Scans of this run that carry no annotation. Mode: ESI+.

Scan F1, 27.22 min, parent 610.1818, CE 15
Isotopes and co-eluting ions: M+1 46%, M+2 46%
major, > 50 %: [266.9984, 355.0689]
moderate, 10–50 %: [73.0479, 147.0655, 207.0285, 221.0826, 221.0907, 222.0846, 223.0809, 250.9661, 265.0216, 281.0498, 282.0508, 356.0717, 357.0638, 400.9860, 417.0411, 460.2151]

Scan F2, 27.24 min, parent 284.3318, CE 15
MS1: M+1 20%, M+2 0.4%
major, > 50 %: [284.3335]
minor, ≤ 10 %: [60.0815, 68.9818, 86.9943, 139.8795, 158.0713, 186.0500, 194.2255, 194.9968, 197.0360, 212.0924, 213.2411, 228.8376, 237.1181, 239.0217, 240.2327, 253.0673, 270.1218]

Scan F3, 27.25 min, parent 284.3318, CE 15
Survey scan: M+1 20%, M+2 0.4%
major, > 50 %: [284.3347]
moderate, 10–50 %: [184.0304]
minor, ≤ 10 %: [140.9155, 143.0838, 153.0066, 166.0743, 166.9659, 178.9644, 185.0914, 186.1067, 187.7739, 188.1187, 195.8982, 205.9969, 213.0388, 240.2272, 242.1335, 253.0620]

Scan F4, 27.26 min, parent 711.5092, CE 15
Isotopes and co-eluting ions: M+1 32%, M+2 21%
major, > 50 %: [711.5079]
moderate, 10–50 %: [91.0546, 97.1046, 153.0937, 154.0930, 303.8392, 304.0484, 338.2838, 440.8358, 533.7184, 547.2821, 551.4736, 576.2115, 591.2974, 635.3754, 641.5269, 646.7467, 705.2408]

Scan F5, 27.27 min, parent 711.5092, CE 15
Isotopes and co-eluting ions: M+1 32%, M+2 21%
major, > 50 %: [711.5032]
moderate, 10–50 %: [121.1018, 173.0954, 191.1010, 388.3780, 393.2029, 458.3820, 533.7334, 559.5411, 604.3015, 625.5446, 708.7187]
minor, ≤ 10 %: [135.8464, 321.1285, 506.6986, 558.9983, 618.3871, 689.5605]

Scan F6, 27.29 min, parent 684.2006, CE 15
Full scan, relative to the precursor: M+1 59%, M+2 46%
major, > 50 %: [341.0178]
moderate, 10–50 %: [147.0662, 207.0319, 221.0848, 266.9982, 281.0515, 324.9851, 342.0126, 342.0201, 343.0152, 355.0687, 356.0710, 357.0669, 400.9814, 429.0887, 430.0873, 684.1973]
minor, ≤ 10 %: [73.0476]

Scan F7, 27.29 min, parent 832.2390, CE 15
major, > 50 %: [281.0514, 355.0702]
moderate, 10–50 %: [147.0683, 221.0842, 266.9953, 267.0014, 282.0528, 341.0178, 356.0708, 415.0335, 416.0337, 832.2434]
minor, ≤ 10 %: [222.0850, 267.9980, 326.9672, 357.0730, 429.0912, 430.0896]

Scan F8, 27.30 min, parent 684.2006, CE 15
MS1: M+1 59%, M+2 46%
major, > 50 %: [341.0168, 429.0882]
moderate, 10–50 %: [73.0474, 147.0664, 207.0327, 221.0846, 266.9984, 281.0502, 324.9853, 342.0173, 343.0139, 355.0652, 355.0718, 356.0704, 400.9853, 430.0889, 431.0873, 684.1998]

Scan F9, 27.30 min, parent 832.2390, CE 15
major, > 50 %: [221.0830, 281.0521, 355.0689]
moderate, 10–50 %: [147.0657, 207.0364, 266.9989, 268.0014, 281.0466, 282.0507, 283.0476, 341.0153, 356.0653, 357.0666, 400.9804, 415.0328, 832.2364]
minor, ≤ 10 %: [266.9917, 356.0756]

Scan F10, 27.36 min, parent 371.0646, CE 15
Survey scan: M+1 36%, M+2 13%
major, > 50 %: [95.0852, 236.9615, 341.0190, 371.0600]
moderate, 10–50 %: [90.0331, 119.0855, 140.1364, 146.1108, 147.1199, 250.9627, 250.9747, 263.3118, 266.9956, 267.0016, 268.2622, 269.2645, 287.2678, 357.0173]

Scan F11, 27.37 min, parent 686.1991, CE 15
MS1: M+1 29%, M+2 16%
major, > 50 %: [341.0160, 342.0195, 343.0154, 431.0854]
moderate, 10–50 %: [73.0474, 147.0659, 207.0281, 207.0334, 221.0824, 221.0875, 222.0846, 266.9974, 268.9955, 281.0514, 355.0697, 429.0899, 430.0862, 686.2054]

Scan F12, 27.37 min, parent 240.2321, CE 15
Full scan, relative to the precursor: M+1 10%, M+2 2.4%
major, > 50 %: [240.2315]
moderate, 10–50 %: [79.0541, 85.0112, 86.0606, 135.0792, 180.1123, 192.9788, 196.9326, 207.0304, 211.0603, 226.2809]
minor, ≤ 10 %: [122.0634, 177.9586]

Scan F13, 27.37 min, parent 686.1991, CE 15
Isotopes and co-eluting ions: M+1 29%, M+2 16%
major, > 50 %: [207.0314, 221.0845, 341.0171, 342.0196, 343.0141, 430.0880, 431.0874]
moderate, 10–50 %: [147.0649, 222.0828, 268.0016, 324.9860, 342.0131, 344.0166, 355.0706, 356.0724, 357.0645, 429.0871, 686.2008]

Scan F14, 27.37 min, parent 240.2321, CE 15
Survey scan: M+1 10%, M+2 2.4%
major, > 50 %: [240.2323]
moderate, 10–50 %: [95.0847, 109.1022, 117.0737, 119.0574, 129.0723, 148.0648, 191.0011, 192.9847, 211.1508]
minor, ≤ 10 %: [193.0045, 201.1174]

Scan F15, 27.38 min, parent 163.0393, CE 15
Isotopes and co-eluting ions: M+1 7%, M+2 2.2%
major, > 50 %: [79.0538, 134.0974]
moderate, 10–50 %: [58.0325, 85.0040, 92.0258, 95.0461, 96.9382, 97.1269, 141.9358, 144.8908, 157.1926, 158.8750]

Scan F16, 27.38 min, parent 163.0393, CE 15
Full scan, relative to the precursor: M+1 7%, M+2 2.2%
major, > 50 %: [95.0504, 105.0331, 120.0829]
moderate, 10–50 %: [112.0540, 120.0099]

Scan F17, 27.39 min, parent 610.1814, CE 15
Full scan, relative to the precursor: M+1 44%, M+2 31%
major, > 50 %: [355.0683]
moderate, 10–50 %: [73.0475, 147.0651, 149.0449, 221.0824, 266.9955, 267.0016, 281.0514, 323.9749, 327.9717, 356.0717, 357.0643, 400.9818, 599.0605]
minor, ≤ 10 %: [265.0139, 268.0002, 506.8442, 519.7196]

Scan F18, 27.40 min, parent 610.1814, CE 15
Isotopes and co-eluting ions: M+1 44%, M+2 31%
major, > 50 %: [266.9980, 355.0691]
moderate, 10–50 %: [73.0482, 147.0657, 207.0313, 221.0838, 267.9995, 268.9808, 281.0485, 281.0560, 356.0724, 401.9781, 610.1820]
minor, ≤ 10 %: [205.0508, 265.0240, 342.0140, 492.4627, 528.6428]

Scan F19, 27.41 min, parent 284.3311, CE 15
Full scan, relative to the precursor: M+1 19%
major, > 50 %: [284.3324]
minor, ≤ 10 %: [90.0619, 91.0555, 118.0648, 120.0578, 120.0865, 145.1041, 173.0179, 181.1020, 187.0203, 192.1856, 195.0273, 195.0991, 195.9979, 213.0353, 226.0484, 238.1682, 276.2736]

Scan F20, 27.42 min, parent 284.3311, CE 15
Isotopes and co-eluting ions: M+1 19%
major, > 50 %: [284.3305]
minor, ≤ 10 %: [109.0095, 112.9208, 136.0768, 151.0261, 157.0903, 165.0680, 174.1010, 181.0815, 194.0123, 197.0397, 197.9315, 215.1069, 223.0270, 225.0082, 237.0381, 237.1368, 253.0756]

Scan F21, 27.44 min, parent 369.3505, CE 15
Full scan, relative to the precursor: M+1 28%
major, > 50 %: [147.1169, 250.9649, 266.9961, 268.2630, 282.9911]
moderate, 10–50 %: [102.1182, 107.0832, 124.0881, 149.1350, 161.1314, 192.9819, 240.9581, 253.9779, 262.7119, 267.9999, 270.9522, 281.8428, 310.9704]

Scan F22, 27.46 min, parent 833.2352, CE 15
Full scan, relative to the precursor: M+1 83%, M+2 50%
major, > 50 %: [281.0506, 355.0687]
moderate, 10–50 %: [147.0658, 207.0309, 221.0832, 223.0803, 267.0013, 282.0545, 283.0464, 341.0188, 343.0194, 356.0686, 357.0662, 417.0317, 833.2302]
minor, ≤ 10 %: [222.0849, 416.0334, 430.0953]

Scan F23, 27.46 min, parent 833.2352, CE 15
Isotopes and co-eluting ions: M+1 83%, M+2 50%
major, > 50 %: [221.0837, 281.0524, 355.0689]
moderate, 10–50 %: [73.0475, 147.0668, 207.0333, 267.0000, 281.0447, 282.0508, 283.0474, 326.9613, 341.0192, 343.0153, 356.0615, 356.0708, 357.0662, 429.0809, 833.2318]

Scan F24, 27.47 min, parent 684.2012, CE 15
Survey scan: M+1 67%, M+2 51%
major, > 50 %: [341.0173]
moderate, 10–50 %: [73.0472, 147.0662, 207.0321, 221.0851, 266.9930, 267.0005, 281.0514, 324.9874, 342.0183, 343.0139, 355.0693, 356.0694, 429.0869, 430.0887, 431.0856, 684.1982]
minor, ≤ 10 %: [400.9875]

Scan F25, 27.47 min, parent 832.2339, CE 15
major, > 50 %: [281.0505, 355.0678]
moderate, 10–50 %: [147.0653, 207.0336, 208.0338, 221.0810, 221.0884, 223.0802, 266.9993, 267.9992, 282.0517, 326.9679, 341.0099, 341.0183, 356.0681, 415.0372, 416.0362, 832.2397]

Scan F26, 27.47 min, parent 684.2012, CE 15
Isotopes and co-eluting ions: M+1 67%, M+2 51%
major, > 50 %: [341.0169, 429.0872]
moderate, 10–50 %: [73.0472, 147.0668, 207.0333, 221.0844, 266.9998, 281.0497, 324.9868, 342.0202, 343.0199, 355.0699, 356.0699, 430.0899, 684.1985]
minor, ≤ 10 %: [342.0131, 343.0094, 431.0862]

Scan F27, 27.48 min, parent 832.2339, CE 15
major, > 50 %: [355.0694]
moderate, 10–50 %: [73.0479, 147.0692, 221.0820, 221.0887, 222.0904, 266.9983, 281.0486, 281.0562, 282.0464, 356.0646, 356.0736, 357.0675, 400.9865, 401.9786, 415.0392, 429.0848, 832.2267]

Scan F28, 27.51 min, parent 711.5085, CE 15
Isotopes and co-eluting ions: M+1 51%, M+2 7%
major, > 50 %: [365.3001, 711.5184]
moderate, 10–50 %: [88.9222, 191.1117, 323.6846, 379.0075, 402.1735, 501.4049, 507.4861, 546.0575, 575.5164, 582.1382, 611.7402, 626.4329, 641.7889, 654.2284, 686.2023, 686.2223]

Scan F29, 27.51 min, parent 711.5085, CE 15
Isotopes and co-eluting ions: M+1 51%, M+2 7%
major, > 50 %: [711.5070]
moderate, 10–50 %: [133.1022, 248.1371, 323.1022, 342.2183, 351.1385, 458.3684, 464.2363, 523.2180, 526.9579, 552.0511, 637.1118, 651.0977, 661.1042, 680.2825, 683.8301, 694.1932, 708.8688]

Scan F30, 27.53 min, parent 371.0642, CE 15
major, > 50 %: [268.2632, 341.0182, 371.0614]
moderate, 10–50 %: [80.0610, 111.0476, 138.0211, 159.9410, 164.8175, 187.1223, 192.8755, 200.1577, 265.9820, 266.9946, 268.2784, 269.2689, 293.8186, 332.0142, 342.0500]

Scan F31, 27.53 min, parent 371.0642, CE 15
major, > 50 %: [371.0591, 371.0661]
moderate, 10–50 %: [85.1020, 136.0767, 149.0646, 223.9341, 250.9713, 251.2362, 266.9988, 267.9995, 268.2616, 269.2617, 273.9110, 274.2589, 290.1767, 312.0553, 341.0137, 342.0110]

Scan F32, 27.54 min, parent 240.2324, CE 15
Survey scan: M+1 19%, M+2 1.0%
major, > 50 %: [60.0139, 91.0401, 102.8514, 117.1317, 119.0740, 133.0789, 184.0314, 188.8597, 193.2465, 226.2134, 227.0856, 240.2357]
moderate, 10–50 %: [62.0946, 95.9508, 161.9575, 187.1110, 192.9816, 213.0292]

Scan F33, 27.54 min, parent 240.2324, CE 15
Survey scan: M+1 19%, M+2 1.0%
major, > 50 %: [67.9059, 240.2337]
moderate, 10–50 %: [91.0550, 95.0844, 153.0746, 155.8264, 161.0992, 173.2045, 177.0779, 185.0678, 193.0000, 202.8847, 209.0325, 211.0576, 224.1738, 224.2654]
minor, ≤ 10 %: [224.2706]

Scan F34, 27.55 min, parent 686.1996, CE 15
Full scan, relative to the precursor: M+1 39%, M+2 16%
major, > 50 %: [207.0318, 341.0180, 342.0192, 343.0157]
moderate, 10–50 %: [73.0475, 208.0333, 221.0845, 222.0856, 266.9991, 267.9969, 268.9985, 281.0543, 355.0698, 429.0815, 430.0882, 431.0809, 431.0894, 686.1972]

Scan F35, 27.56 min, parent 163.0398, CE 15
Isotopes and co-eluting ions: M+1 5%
major, > 50 %: [107.0844, 130.0635, 163.0384]
moderate, 10–50 %: [91.0524, 119.0863, 120.0200]

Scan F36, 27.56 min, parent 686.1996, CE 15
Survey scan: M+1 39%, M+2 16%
major, > 50 %: [207.0335, 341.0160, 342.0160, 343.0147, 431.0885]
moderate, 10–50 %: [147.0655, 221.0832, 266.9954, 267.9988, 281.0515, 344.0169, 355.0699, 356.0677, 357.0654, 429.0886, 430.0843, 430.0933, 686.2017]

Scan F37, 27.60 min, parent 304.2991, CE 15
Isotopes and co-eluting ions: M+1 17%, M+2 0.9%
major, > 50 %: [212.2392, 304.3014]
moderate, 10–50 %: [91.0518, 92.0584, 141.9974, 175.1432, 196.8958, 212.2322, 218.7451, 227.0653, 271.1463]
minor, ≤ 10 %: [91.0552]

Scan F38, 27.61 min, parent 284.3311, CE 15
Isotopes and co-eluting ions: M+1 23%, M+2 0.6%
major, > 50 %: [284.3304]
minor, ≤ 10 %: [77.0745, 114.0927, 115.1450, 164.9838, 176.9875, 181.1403, 190.9976, 201.0677, 224.1272, 233.0442, 241.1073, 254.9917, 263.0992, 263.8585, 265.1971, 268.2973, 275.7527]

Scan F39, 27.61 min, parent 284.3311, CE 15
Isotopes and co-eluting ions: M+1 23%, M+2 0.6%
major, > 50 %: [284.3305]
minor, ≤ 10 %: [86.9937, 100.9334, 122.9712, 154.0644, 154.0780, 157.1829, 176.9349, 181.0903, 184.1686, 185.0944, 217.9231, 235.9768, 241.1956, 242.0756, 253.0964, 256.0534, 262.8477]

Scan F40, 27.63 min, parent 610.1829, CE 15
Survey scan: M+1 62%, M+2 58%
major, > 50 %: [221.0841, 266.9962, 267.9994, 281.0471, 355.0702]
moderate, 10–50 %: [147.0673, 222.0816, 223.0850, 265.0204, 267.0048, 282.0510, 283.0604, 355.0601, 356.0655, 357.0721, 380.1418, 400.9733, 514.6151]

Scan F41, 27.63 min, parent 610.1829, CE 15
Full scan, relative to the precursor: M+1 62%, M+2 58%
major, > 50 %: [221.0840, 266.9954, 267.0019, 281.0490, 355.0647, 355.0727]
moderate, 10–50 %: [147.0671, 149.0424, 223.0792, 268.0052, 282.0522, 283.0489, 285.0089, 357.0688, 400.9852, 401.9813, 415.0422, 610.1786]

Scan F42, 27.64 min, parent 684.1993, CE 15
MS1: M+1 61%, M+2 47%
major, > 50 %: [341.0177]
moderate, 10–50 %: [73.0471, 147.0672, 207.0324, 221.0847, 266.9975, 281.0505, 324.9879, 342.0171, 343.0140, 355.0688, 400.9856, 429.0861, 430.0885, 431.0865, 684.1998]
minor, ≤ 10 %: [225.0419, 356.0679]

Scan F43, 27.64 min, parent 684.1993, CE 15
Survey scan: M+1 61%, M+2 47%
major, > 50 %: [341.0177, 429.0879]
moderate, 10–50 %: [73.0472, 147.0664, 207.0333, 221.0849, 266.9996, 281.0499, 324.9863, 342.0177, 343.0146, 355.0695, 400.9809, 430.0909, 431.0870, 684.2014]
minor, ≤ 10 %: [357.0681, 400.9888]

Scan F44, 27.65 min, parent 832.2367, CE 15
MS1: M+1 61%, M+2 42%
major, > 50 %: [221.0845, 281.0491, 355.0651, 355.0731, 356.0721]
moderate, 10–50 %: [147.0685, 207.0316, 222.0843, 267.0001, 282.0527, 308.6660, 326.9671, 341.0186, 342.0236, 357.0602, 357.0681, 429.0850, 781.6467]

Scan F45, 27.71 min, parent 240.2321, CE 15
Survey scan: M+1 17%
major, > 50 %: [107.9802, 109.1020, 157.1270, 203.9305, 220.7538, 231.1605, 240.2319]
moderate, 10–50 %: [66.9564, 84.9610, 98.0395, 103.0532, 140.9224, 152.1812, 164.9848, 166.9653, 191.0043, 210.9926, 211.9444]

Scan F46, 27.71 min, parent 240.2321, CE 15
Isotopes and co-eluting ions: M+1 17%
major, > 50 %: [240.2328]
moderate, 10–50 %: [96.9438, 135.9443, 138.1300, 188.1548, 212.0288, 213.0131, 226.0971]
minor, ≤ 10 %: [81.0683, 105.0718, 113.9893, 185.1239, 192.9818, 197.0665, 205.0790, 209.0068, 211.1113, 214.8312]

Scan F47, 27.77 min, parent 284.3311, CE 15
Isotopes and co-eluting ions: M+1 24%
major, > 50 %: [284.3305]
minor, ≤ 10 %: [90.0179, 92.0600, 95.9389, 109.1023, 112.0505, 131.0612, 140.9119, 142.0713, 145.1560, 183.0780, 187.0956, 220.7965, 240.2293, 241.0649, 241.2348, 241.2664, 256.0574]

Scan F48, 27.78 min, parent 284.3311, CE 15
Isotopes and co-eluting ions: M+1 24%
major, > 50 %: [284.3306]
minor, ≤ 10 %: [79.0561, 85.1015, 97.0660, 102.0909, 108.0850, 129.0735, 136.0754, 139.0868, 197.1068, 212.1217, 213.1121, 223.0254, 226.2241, 241.2421, 253.1022, 255.9644, 269.1039]

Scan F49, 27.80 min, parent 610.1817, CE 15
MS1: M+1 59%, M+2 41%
major, > 50 %: [266.9977, 355.0682]
moderate, 10–50 %: [64.8824, 73.0477, 149.0446, 221.0826, 222.0898, 265.0155, 267.9967, 281.0498, 282.0531, 356.0737, 357.0669, 400.9842, 443.1739, 472.2278, 499.2426, 610.1738]

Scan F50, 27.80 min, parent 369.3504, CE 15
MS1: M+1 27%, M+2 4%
major, > 50 %: [268.2639]
moderate, 10–50 %: [65.0128, 95.0867, 121.1027, 131.0849, 141.9372, 173.1303, 179.9803, 201.1624, 242.8549, 250.9695, 257.2277, 264.1779, 269.0331, 283.9988, 293.3372, 350.0209, 358.3809]

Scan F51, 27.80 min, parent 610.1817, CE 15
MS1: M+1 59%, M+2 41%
major, > 50 %: [221.0842, 266.9994, 281.0506, 355.0674]
moderate, 10–50 %: [73.0473, 147.0685, 207.0389, 222.0802, 265.0268, 267.9962, 268.9899, 282.0514, 285.0136, 355.0761, 356.0604, 356.0709, 400.9905, 443.1673]

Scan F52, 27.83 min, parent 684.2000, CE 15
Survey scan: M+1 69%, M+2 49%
major, > 50 %: [341.0162, 429.0871]
moderate, 10–50 %: [73.0471, 147.0666, 207.0299, 207.0363, 221.0845, 267.0005, 281.0537, 324.9875, 342.0174, 343.0108, 355.0688, 356.0698, 400.9824, 430.0860, 431.0797, 684.1979]

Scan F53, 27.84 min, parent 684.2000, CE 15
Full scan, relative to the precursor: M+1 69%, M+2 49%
major, > 50 %: [341.0172, 429.0914]
moderate, 10–50 %: [73.0478, 147.0661, 207.0346, 221.0849, 222.0837, 266.9991, 281.0539, 324.9852, 342.0134, 342.0207, 343.0141, 355.0691, 429.0822, 430.0817, 430.0916, 684.2025]

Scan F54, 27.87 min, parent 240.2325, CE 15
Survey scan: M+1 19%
major, > 50 %: [104.8652, 119.0852, 134.1645, 142.0546, 155.0898, 161.8980, 182.8355, 189.9851, 196.1488, 200.8261, 210.2404, 224.0529, 240.2346]
moderate, 10–50 %: [51.9031, 158.0185, 165.0484, 169.0765, 187.0981]

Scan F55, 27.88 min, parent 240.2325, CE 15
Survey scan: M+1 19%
major, > 50 %: [240.2329]
moderate, 10–50 %: [104.1095, 107.0833, 128.0508, 165.0730, 166.9915, 171.0803, 182.0541, 189.9243, 191.9873, 192.9970, 193.0152, 194.9573, 200.2321, 212.1128, 213.0386, 225.1625, 226.2194]

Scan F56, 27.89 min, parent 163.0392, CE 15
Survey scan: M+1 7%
major, > 50 %: [117.0572, 122.0947, 147.0889, 150.0260]

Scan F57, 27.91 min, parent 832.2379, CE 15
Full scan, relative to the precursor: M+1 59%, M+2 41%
major, > 50 %: [281.0501, 355.0686]
moderate, 10–50 %: [207.0316, 221.0837, 266.9958, 267.0020, 341.0180, 356.0694, 429.0876, 832.2487]
minor, ≤ 10 %: [149.0480, 265.0179, 268.9911, 282.0477, 282.0566, 415.0358, 417.0515, 832.2267]

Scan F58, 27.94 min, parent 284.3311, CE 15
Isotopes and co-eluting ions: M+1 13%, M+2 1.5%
major, > 50 %: [284.3311]
minor, ≤ 10 %: [93.0434, 93.0708, 105.0708, 121.0796, 123.0918, 133.0877, 141.0658, 149.8195, 153.0743, 165.1157, 238.0426, 240.1545, 241.0233, 255.1172, 257.1424, 265.1859, 277.1210]

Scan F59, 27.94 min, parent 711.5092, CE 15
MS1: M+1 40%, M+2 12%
major, > 50 %: [711.5063]
moderate, 10–50 %: [107.0873, 133.1025, 161.1327, 173.0983, 185.1301, 190.1024, 191.1060, 205.1220, 208.1779, 259.1157, 387.7020, 416.0129, 459.1423, 510.9149, 590.3211, 675.5757, 698.1595]

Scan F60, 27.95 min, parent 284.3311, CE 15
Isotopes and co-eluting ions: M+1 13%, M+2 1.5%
major, > 50 %: [284.3320]
minor, ≤ 10 %: [86.9936, 143.0844, 145.1440, 157.0694, 179.0884, 224.9984, 253.1864, 268.2950, 269.0580]

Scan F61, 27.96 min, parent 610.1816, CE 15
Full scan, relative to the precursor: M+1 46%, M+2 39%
major, > 50 %: [266.9989, 355.0699]
moderate, 10–50 %: [73.0479, 125.0596, 147.0643, 149.0451, 221.0853, 267.9997, 281.0525, 341.0194, 355.0609, 356.0671, 357.0683, 375.9227, 400.9832, 400.9931, 529.8906, 555.3021]

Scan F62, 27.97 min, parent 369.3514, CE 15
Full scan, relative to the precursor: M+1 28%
major, > 50 %: [91.0556, 133.1019, 145.1040, 147.1215, 165.0564, 250.9663, 267.0014, 268.2609, 268.2683]
moderate, 10–50 %: [67.0535, 103.0399, 140.1516, 147.1144, 175.1492, 208.2178, 220.1298, 252.9644, 270.2706]

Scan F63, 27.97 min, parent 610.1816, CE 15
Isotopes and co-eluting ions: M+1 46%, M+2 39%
major, > 50 %: [221.0846, 267.0014, 355.0688]
moderate, 10–50 %: [73.0465, 147.0658, 207.0285, 222.0839, 223.0815, 266.9966, 281.0489, 281.0579, 283.2656, 326.9684, 356.0724, 357.0724, 400.9799, 458.3652, 610.1810]

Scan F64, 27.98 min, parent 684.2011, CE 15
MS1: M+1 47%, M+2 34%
major, > 50 %: [341.0200, 355.0702]
moderate, 10–50 %: [147.0662, 207.0346, 221.0865, 222.0843, 266.9995, 281.0521, 282.0523, 341.0111, 342.0191, 355.0619, 356.0710, 357.0684, 400.9813, 429.0874, 430.0929, 431.0854]

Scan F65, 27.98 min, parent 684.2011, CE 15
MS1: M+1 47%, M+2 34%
major, > 50 %: [341.0177]
moderate, 10–50 %: [147.0645, 207.0309, 221.0832, 266.9960, 267.0013, 281.0480, 342.0202, 343.0197, 355.0728, 429.0895, 430.0885, 431.0826]
minor, ≤ 10 %: [208.0340, 267.9987, 324.9861, 355.0644, 400.9854]

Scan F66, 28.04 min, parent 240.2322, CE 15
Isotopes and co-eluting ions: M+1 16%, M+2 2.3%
major, > 50 %: [64.0754, 110.0238, 121.9250, 124.1195, 127.8862, 133.9893, 158.9562, 172.1277, 184.7772, 189.1139, 192.9774, 192.9848, 214.0375, 216.1532, 225.7596, 226.0454, 227.8481, 240.2351]

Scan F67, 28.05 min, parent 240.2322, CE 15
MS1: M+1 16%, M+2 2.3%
major, > 50 %: [148.0408, 158.0900, 158.9733, 172.0908, 229.1895, 240.2296, 240.2362]
moderate, 10–50 %: [81.0349, 106.9736, 184.0349, 191.0032, 191.0618, 200.0892, 201.1747, 226.1887, 234.2645]

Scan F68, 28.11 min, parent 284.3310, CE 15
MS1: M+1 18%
major, > 50 %: [284.3311]
minor, ≤ 10 %: [68.9836, 84.9582, 116.8994, 121.0732, 165.0704, 181.0083, 192.1852, 208.0291, 210.0444, 214.9090, 224.0287, 230.7668, 240.1904, 255.0626, 256.0535, 272.7290]

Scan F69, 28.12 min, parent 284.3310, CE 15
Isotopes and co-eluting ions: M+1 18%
major, > 50 %: [284.3311]
minor, ≤ 10 %: [109.0653, 114.9894, 121.1223, 135.1046, 139.0766, 140.9156, 162.9695, 180.9141, 181.0787, 193.9769, 234.1047, 256.0548, 264.7402, 267.0774, 268.1450, 270.9883, 279.2376]

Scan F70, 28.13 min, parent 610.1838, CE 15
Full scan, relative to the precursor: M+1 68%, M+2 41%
major, > 50 %: [266.9977, 355.0702]
moderate, 10–50 %: [71.0508, 73.0486, 221.0845, 267.0074, 268.0018, 268.9997, 281.0488, 281.0561, 282.0559, 283.0500, 326.9654, 355.7319, 356.0725, 401.9847, 489.0464, 610.1791]

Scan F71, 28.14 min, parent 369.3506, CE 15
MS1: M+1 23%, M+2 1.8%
major, > 50 %: [268.2607]
moderate, 10–50 %: [93.0708, 105.0685, 109.1039, 122.1069, 148.0856, 205.1961, 207.2161, 215.1754, 229.1910, 230.8981, 244.2114, 250.9662, 269.2682, 282.9974, 283.9956, 324.9836, 357.0602]

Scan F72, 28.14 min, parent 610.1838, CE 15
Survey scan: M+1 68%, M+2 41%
major, > 50 %: [355.0705]
moderate, 10–50 %: [73.0477, 147.0658, 149.0448, 207.0355, 221.0833, 267.0034, 268.9979, 281.0520, 283.0490, 339.0439, 356.0639, 356.0728, 357.0663, 400.9784, 400.9859, 401.9884]
minor, ≤ 10 %: [489.0477]

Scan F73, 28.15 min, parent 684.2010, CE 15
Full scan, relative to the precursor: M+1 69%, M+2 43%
major, > 50 %: [341.0170, 355.0671, 429.0898]
moderate, 10–50 %: [207.0342, 221.0791, 221.0868, 266.9993, 281.0484, 317.2056, 326.9819, 342.0186, 343.0157, 356.0689, 384.9532, 400.9894, 431.0788, 431.0911, 684.1981]

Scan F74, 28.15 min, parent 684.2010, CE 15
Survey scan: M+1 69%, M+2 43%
major, > 50 %: [207.0331, 341.0103, 341.0189, 342.0155]
moderate, 10–50 %: [147.0670, 221.0840, 266.9986, 281.0512, 317.2078, 342.0240, 343.0119, 355.0640, 355.0720, 356.0688, 429.0844, 429.0934, 430.0921, 431.0853]

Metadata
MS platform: Waters SYNAPT G2-S
